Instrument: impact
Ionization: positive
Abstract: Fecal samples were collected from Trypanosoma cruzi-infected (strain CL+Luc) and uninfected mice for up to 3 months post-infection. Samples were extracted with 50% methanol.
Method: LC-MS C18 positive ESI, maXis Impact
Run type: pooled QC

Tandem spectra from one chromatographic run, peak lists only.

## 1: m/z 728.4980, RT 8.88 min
726.7665(22)
704.1269(24)
703.7918(44)
703.4580(47)
700.4891(34)
699.9839(41)
699.4781(54)
679.4377(23)
622.3865(24)
621.3856(23)
563.3447(42)
505.3048(35)
447.2924(59)
447.2579(34)
419.2638(28)
390.2274(25)
389.2548(41)
389.2198(23)
331.2160(36)
331.1729(19)
313.1999(19)
233.1826(67)
188.1085(19)
175.1368(75)
157.1101(44)
132.1081(27)
117.0953(100)
117.0577(23)
115.0808(23)
108.0910(28)
99.0855(30)
87.0486(28)

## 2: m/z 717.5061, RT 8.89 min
714.9783(29)
714.4731(27)
680.4246(26)
679.4218(59)
658.7709(28)
622.3896(31)
621.3831(49)
619.3678(18)
563.3375(54)
506.3120(25)
505.3016(65)
447.2556(100)
389.2180(62)
371.2032(22)
331.2117(21)
331.1751(21)
313.2034(26)
313.1645(18)
255.1614(15)
233.1765(49)
186.1272(30)
177.1157(17)
175.1372(59)
175.1055(34)
157.1262(50)
157.1098(28)
133.0920(23)
117.0938(67)
117.0591(83)
115.0795(27)
108.0907(17)
99.0852(31)
87.0496(48)

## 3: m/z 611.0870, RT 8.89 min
609.3468(70)
608.3815(41)
608.0518(49)
563.3597(26)
553.3264(29)
527.3333(28)
505.3333(34)
495.2842(31)
469.2901(32)
447.2923(81)
437.2355(28)
411.2542(26)
393.2057(28)
389.2567(48)
371.2401(34)
331.2120(34)
313.2004(29)
177.1167(28)
175.1389(32)
157.1285(35)
133.0919(48)
117.0952(100)
115.0791(37)
99.0840(27)
87.0504(26)

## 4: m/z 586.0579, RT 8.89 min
563.3742(28)
562.3693(23)
534.3434(29)
523.3060(24)
505.3307(28)
447.2944(61)
389.2517(76)
377.1764(32)
349.1785(23)
331.2102(57)
313.2030(44)
299.1408(83)
177.1167(24)
175.1389(45)
159.1413(30)
157.1268(60)
144.0811(25)
133.0896(63)
117.0962(100)
99.0854(48)
87.0488(79)

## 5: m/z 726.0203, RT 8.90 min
724.4579(27)
723.7954(27)
723.4667(45)
723.1355(36)
722.9858(70)
722.7960(40)
722.4956(97)
704.4651(27)
704.1238(50)
703.7950(44)
703.4548(34)
700.4857(31)
699.9908(62)
699.4771(53)
679.4284(39)
664.1102(31)
621.3852(37)
563.3438(35)
505.3091(68)
448.2931(27)
447.2996(51)
447.2557(41)
389.2522(54)
389.2229(46)
331.2117(29)
233.1773(64)
186.1281(44)
177.1180(28)
175.1348(78)
175.1002(29)
157.1080(57)
117.0953(100)
117.0643(42)
115.0809(56)
108.0901(41)
99.0848(46)

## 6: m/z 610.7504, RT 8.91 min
609.0463(27)
608.7255(23)
608.0322(22)
564.3713(26)
563.3750(27)
506.3414(22)
505.3320(57)
498.3166(31)
495.2728(22)
451.2535(27)
447.2950(72)
440.2805(26)
437.2437(35)
393.2146(26)
389.2513(68)
371.2374(28)
331.2087(39)
313.1985(27)
233.1729(21)
175.1375(44)
157.1262(52)
133.0913(70)
117.0960(100)
115.0792(22)
103.0432(24)
99.0858(25)
87.0491(24)

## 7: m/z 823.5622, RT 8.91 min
822.0228(26)
821.5612(18)
821.0630(11)
820.5170(21)
812.5059(10)
811.4982(23)
754.4572(11)
753.4583(22)
637.3797(19)
621.4223(12)
579.3375(12)
563.3768(19)
521.2910(12)
505.3354(28)
448.2978(15)
447.2979(34)
389.2502(25)
291.2202(19)
244.1728(22)
233.1801(29)
215.1523(16)
191.0936(15)
186.1283(24)
175.1360(82)
165.0878(15)
157.1260(53)
157.1080(41)
137.1106(20)
118.0992(10)
117.0951(100)
115.0779(21)
108.0910(28)
103.0436(25)
99.0862(26)
87.0492(20)

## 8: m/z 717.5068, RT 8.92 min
715.9521(17)
715.4615(29)
714.9852(22)
714.4783(30)
689.4532(16)
680.4453(19)
679.4246(50)
663.4439(19)
659.4446(18)
659.1072(31)
658.7697(28)
622.3934(18)
621.3863(54)
564.3583(21)
563.3425(65)
505.2996(55)
448.2579(17)
447.2615(59)
390.2616(18)
389.2526(37)
389.2197(19)
331.2153(23)
331.1725(16)
313.1641(19)
233.1794(42)
186.1279(27)
175.1371(84)
157.1276(66)
144.0801(18)
133.0904(23)
117.0957(100)
117.0587(37)
115.0789(69)
108.0906(20)
99.0854(40)
87.0480(32)

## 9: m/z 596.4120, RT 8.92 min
594.6901(36)
594.3599(41)
593.3593(25)
592.8820(32)
592.3808(29)
581.3502(35)
567.3288(43)
563.3701(52)
506.3439(29)
505.3298(71)
462.2751(35)
447.2915(100)
393.2121(36)
389.2542(55)
371.2295(27)
349.1845(56)
337.2546(27)
331.2132(32)
313.2017(45)
233.1784(29)
177.1181(23)
175.1384(56)
157.1260(28)
133.0904(55)
117.0957(78)
115.0792(66)
99.0866(43)
87.0492(26)

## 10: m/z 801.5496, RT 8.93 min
781.8433(33)
781.5154(19)
767.4785(33)
709.4371(39)
652.3920(20)
651.3933(32)
621.4154(25)
593.3390(20)
535.3091(29)
505.3386(41)
477.2721(33)
447.2943(62)
389.2518(39)
371.2434(27)
361.1885(20)
331.2092(24)
291.2212(17)
273.1927(22)
244.1717(19)
233.1761(37)
186.1277(45)
184.0785(58)
175.1377(100)
172.0954(26)
166.1317(21)
159.1408(19)
157.1251(51)
157.1080(48)
137.1124(34)
132.1084(18)
117.0956(100)
115.0798(49)
108.0909(46)
103.0437(33)
99.0862(39)
87.0497(32)

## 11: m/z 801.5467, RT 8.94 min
781.8503(18)
781.4938(21)
767.4733(32)
709.4427(32)
651.3948(21)
594.3564(15)
593.3480(19)
563.3757(29)
536.3112(18)
535.2997(15)
505.3365(31)
477.2723(22)
448.2981(15)
447.2945(43)
390.2539(17)
389.2522(25)
361.1876(22)
331.2123(24)
313.2020(23)
244.1695(24)
233.1796(45)
215.1519(16)
186.1295(35)
184.0770(33)
175.1373(70)
172.0939(17)
157.1270(53)
157.1078(39)
137.1100(40)
117.0947(100)
115.0819(29)
108.0910(57)
103.0443(30)
99.0850(47)
87.0496(37)
81.0355(15)

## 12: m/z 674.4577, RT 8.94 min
672.7375(12)
672.6862(14)
672.4292(18)
672.0731(13)
671.9648(26)
671.7522(10)
671.4599(69)
670.9574(100)
651.4185(8)
641.4341(14)
619.7577(10)
615.4204(7)
615.0745(13)
614.7390(12)
447.2915(13)
425.2675(10)
233.1758(7)
177.1151(12)
175.1359(12)
173.1017(7)
166.0968(9)
157.1254(16)
144.0806(14)
133.0893(21)
117.0952(24)
115.0796(10)
99.0846(12)
89.0626(11)
87.0495(15)

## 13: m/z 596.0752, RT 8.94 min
593.3812(28)
581.3505(33)
563.3740(53)
545.3672(30)
523.3095(32)
505.3376(59)
465.2717(33)
462.2679(44)
461.2757(25)
447.2917(100)
433.2712(37)
418.2579(27)
407.2301(41)
393.2112(57)
390.2566(26)
389.2531(98)
371.2379(38)
349.1858(73)
331.2091(72)
313.1997(35)
233.1793(33)
175.1355(52)
157.1238(30)
133.0893(56)
117.0948(79)
89.0632(29)

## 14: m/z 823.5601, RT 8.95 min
822.0250(33)
821.4976(12)
820.5231(23)
811.4979(33)
767.5016(22)
767.1882(18)
766.8386(23)
753.4653(16)
743.9999(14)
695.4266(21)
679.4559(14)
637.3728(12)
579.3328(12)
564.3782(11)
563.3655(12)
521.2883(12)
505.3300(12)
463.2500(14)
447.2918(32)
389.2494(35)
291.2179(14)
233.1775(39)
215.1470(13)
186.1272(43)
177.1229(13)
175.1365(51)
165.0825(11)
157.1263(35)
157.1103(24)
133.0938(16)
118.0957(17)
117.0955(100)
115.0807(22)
108.0894(23)
99.0850(52)
87.0480(14)

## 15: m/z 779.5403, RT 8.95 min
776.8190(17)
776.4932(14)
776.1586(12)
751.0097(14)
724.4486(14)
723.4489(28)
693.9952(27)
665.4037(23)
623.3956(13)
607.3709(27)
563.3708(14)
505.3332(23)
491.2831(28)
447.2944(33)
433.2381(21)
389.2533(37)
375.2029(25)
233.1774(38)
204.1566(13)
186.1275(27)
179.1023(14)
175.1375(99)
161.0834(14)
157.1261(51)
157.1058(21)
137.1106(13)
133.0883(13)
118.0990(14)
117.0958(100)
115.0808(40)
108.0909(55)
103.0440(19)
99.0854(53)
87.0484(36)

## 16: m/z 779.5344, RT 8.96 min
777.5356(17)
776.8365(22)
776.5005(16)
776.1602(16)
751.0154(20)
750.5182(19)
723.4541(43)
723.1483(16)
722.4796(19)
722.1464(19)
693.9916(29)
679.4747(16)
666.4167(19)
607.3671(32)
563.3775(28)
549.3265(28)
505.3355(49)
491.2837(16)
447.2951(46)
433.2370(19)
389.2523(47)
375.2057(26)
313.1985(28)
233.1792(54)
215.1479(24)
186.1257(32)
175.1372(93)
161.0842(20)
157.1266(59)
133.0895(24)
117.0959(100)
115.0808(33)
108.0908(82)
103.0447(18)
99.0855(27)
87.0496(49)

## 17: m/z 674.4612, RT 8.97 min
672.7445(15)
672.4174(20)
672.0875(12)
671.9640(21)
671.7568(15)
671.4637(64)
670.9609(100)
659.4282(11)
645.0988(8)
627.3512(8)
621.4117(9)
619.7498(9)
615.4100(10)
615.0831(12)
614.7499(11)
563.3708(12)
505.3344(9)
491.3072(8)
455.2788(8)
419.2564(17)
389.2535(9)
313.2049(9)
233.1747(12)
175.1370(28)
166.0936(11)
157.1262(8)
144.0849(11)
133.0900(17)
117.0955(35)
115.0791(16)
108.0908(13)
99.0864(12)
87.0509(19)

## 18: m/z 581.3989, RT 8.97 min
579.3716(2)
563.3819(3)
523.3115(2)
521.3416(2)
505.3376(4)
503.3271(3)
479.2855(2)
465.2657(3)
447.2993(8)
390.2606(3)
389.2533(8)
371.2453(3)
363.1998(3)
349.1830(2)
331.2128(3)
313.2072(3)
305.1617(3)
300.1439(5)
299.1419(100)
233.1788(3)
186.1308(3)
177.1177(2)
175.1355(6)
133.0904(3)
117.0956(9)
115.0821(4)
99.0830(3)

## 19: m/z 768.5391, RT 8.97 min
767.0144(8)
766.8350(100)
766.5243(19)
766.1432(5)
766.0189(32)
765.5149(32)
765.0049(6)
725.4514(4)
723.4521(15)
707.8000(4)
666.4194(4)
665.4088(15)
608.3738(5)
607.3676(13)
550.3312(6)
549.3251(15)
505.3401(4)
491.2817(13)
447.2799(4)
433.2415(14)
389.2513(7)
376.2054(4)
375.2002(10)
233.1783(6)
186.1278(6)
179.1026(8)
177.1177(5)
175.1370(15)
161.0846(6)
158.1303(4)
157.1257(13)
117.0965(20)
115.0798(8)
103.0446(12)
99.0853(7)
87.0501(6)

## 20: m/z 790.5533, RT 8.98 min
789.0424(29)
788.5338(53)
788.0269(71)
787.5245(100)
787.0109(38)
786.4874(11)
768.4868(14)
767.8427(10)
767.4958(37)
767.1859(14)
766.8288(18)
737.8231(14)
737.4937(19)
709.4395(24)
651.3989(23)
593.3505(24)
535.3115(15)
477.2654(17)
447.2907(11)
419.2299(13)
389.2556(12)
361.1872(18)
291.2202(13)
233.1772(29)
205.1108(21)
186.1213(12)
184.0742(18)
175.1347(37)
157.1263(17)
147.0685(18)
133.0901(12)
117.0958(45)
115.0796(17)
103.0455(26)
101.1015(11)
99.0849(32)

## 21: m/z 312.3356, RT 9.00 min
310.3114(58)
88.0814(100)

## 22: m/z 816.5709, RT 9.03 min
814.5613(15)
814.0172(16)
813.5240(26)
813.0145(17)
798.5266(18)
797.5210(28)
752.4916(16)
739.4916(19)
681.4446(22)
623.3990(25)
621.4167(17)
566.3701(15)
565.3635(29)
563.3733(17)
505.3347(27)
447.2950(38)
391.2260(18)
389.2480(35)
333.1866(17)
274.1751(14)
233.1774(45)
195.1547(15)
186.1278(41)
184.0773(100)
177.1173(28)
175.1362(87)
157.1243(42)
157.1089(34)
137.1123(24)
133.0912(23)
117.0951(81)
115.0809(60)
99.0854(36)
89.0638(15)
87.0486(30)
81.0365(20)

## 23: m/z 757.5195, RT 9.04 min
738.1465(20)
737.8187(37)
737.4733(45)
729.5081(23)
729.0016(40)
728.4988(37)
713.9590(15)
708.1362(15)
698.1365(15)
680.4354(20)
679.4661(27)
621.4238(18)
621.3828(17)
563.3526(25)
505.3108(36)
447.2922(45)
419.2560(14)
389.2533(23)
389.2187(24)
331.2123(24)
331.1736(17)
313.2079(13)
233.1793(47)
186.1127(21)
175.1383(47)
157.1279(31)
157.1066(14)
132.1058(22)
117.0949(100)
117.0599(17)
115.0796(35)
108.0889(15)
99.0851(31)
87.0515(17)

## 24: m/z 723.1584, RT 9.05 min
721.4926(100)
720.9835(13)
720.7830(6)
720.4899(12)
720.1238(6)
695.4579(5)
669.4009(5)
668.7968(5)
668.1149(7)
667.4332(4)
664.4479(4)
663.7797(8)
663.4437(7)
565.3541(5)
505.3285(4)
454.2879(5)
447.2911(4)
437.2354(6)
435.2583(5)
421.2386(5)
405.2562(5)
349.1875(5)
177.1176(7)
175.1383(8)
166.0952(7)
157.1286(8)
144.0782(5)
133.0921(14)
117.0952(13)
115.0779(5)
99.0869(12)
87.0499(7)

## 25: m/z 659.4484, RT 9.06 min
657.7311(100)
655.3856(23)
639.4004(29)
622.4150(24)
621.4221(28)
605.0753(25)
604.7418(27)
600.3823(37)
563.3794(39)
505.3315(44)
447.2933(70)
389.2488(42)
371.2354(27)
313.1986(27)
233.1725(36)
177.1202(31)
175.1376(60)
157.1268(23)
133.0923(28)
132.1082(26)
118.0921(30)
117.0955(93)
115.0793(69)
103.0447(62)
99.0843(41)
89.0651(35)
87.0506(47)
81.0374(29)

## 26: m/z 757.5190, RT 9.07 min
738.4724(25)
737.4766(42)
729.5089(26)
729.0095(30)
728.4982(32)
713.9529(29)
711.9641(30)
709.4738(21)
708.4656(43)
679.4268(25)
621.4207(23)
621.3829(27)
563.3868(30)
563.3453(23)
535.3493(30)
505.3405(40)
505.3029(52)
477.3028(32)
447.2889(50)
419.2647(32)
389.2547(42)
389.2182(30)
361.2210(21)
331.2153(21)
331.1839(21)
313.1991(25)
233.1763(49)
186.1272(41)
175.1379(100)
157.1258(33)
157.1086(29)
117.0957(98)
117.0588(26)
115.0802(35)
99.0844(53)
87.0488(38)

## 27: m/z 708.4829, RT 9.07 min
706.9725(94)
706.7787(11)
706.4684(100)
706.1122(10)
705.7768(10)
705.4496(13)
697.4328(11)
695.4576(9)
671.4614(12)
670.9622(16)
670.4585(28)
669.4071(8)
653.7720(10)
653.4106(11)
649.4377(14)
649.1143(13)
648.7650(10)
625.3765(10)
505.3341(8)
461.2949(9)
425.2622(9)
393.2153(12)
389.2477(11)
363.2050(11)
349.1833(12)
197.1149(8)
177.1163(28)
175.1358(18)
157.1267(11)
144.0814(17)
133.0896(28)
117.0965(29)
115.0800(14)
99.0853(16)
89.0635(15)
87.0500(13)

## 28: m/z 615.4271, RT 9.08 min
613.3898(24)
567.3306(39)
563.3768(23)
509.2923(33)
505.3329(45)
447.2948(65)
393.2114(44)
389.2502(71)
373.1039(32)
372.0999(34)
359.0310(36)
358.0718(31)
357.0697(100)
356.0725(77)
355.0725(79)
300.0639(30)
299.0703(28)
286.0165(37)
285.0103(42)
233.1780(43)
224.0694(35)
223.0654(71)
177.1140(29)
175.1366(69)
167.0591(24)
157.1262(32)
144.0817(27)
133.0898(41)
117.0957(94)
115.0805(23)
99.0849(39)
89.0648(32)

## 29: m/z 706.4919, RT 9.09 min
704.7649(26)
704.1249(24)
703.7885(47)
703.4536(57)
703.1248(61)
695.4484(26)
681.4337(25)
670.9712(41)
670.4642(59)
649.4409(41)
649.1056(100)
648.7725(78)
432.2725(36)
425.2663(24)
377.2178(28)
363.2012(24)
349.1842(26)
233.1788(38)
188.1060(26)
177.1163(24)
175.1375(46)
157.1246(39)
144.0807(33)
133.0907(84)
117.0955(75)
115.0814(46)
108.0908(28)
99.0853(54)
89.0638(40)
87.0484(33)

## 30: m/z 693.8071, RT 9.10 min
691.4431(51)
691.1070(50)
690.7736(51)
679.4501(29)
639.0983(33)
638.7713(46)
634.7648(42)
634.4262(100)
634.0964(81)
579.3756(34)
563.3715(38)
505.3315(42)
461.2838(33)
447.2919(58)
435.2590(41)
425.2613(29)
393.2148(39)
389.2480(53)
374.2324(30)
233.1774(46)
177.1153(37)
175.1384(86)
157.1273(58)
144.0811(42)
133.0903(78)
117.0949(80)
115.0784(71)
99.0838(60)
89.0651(69)
87.0491(74)
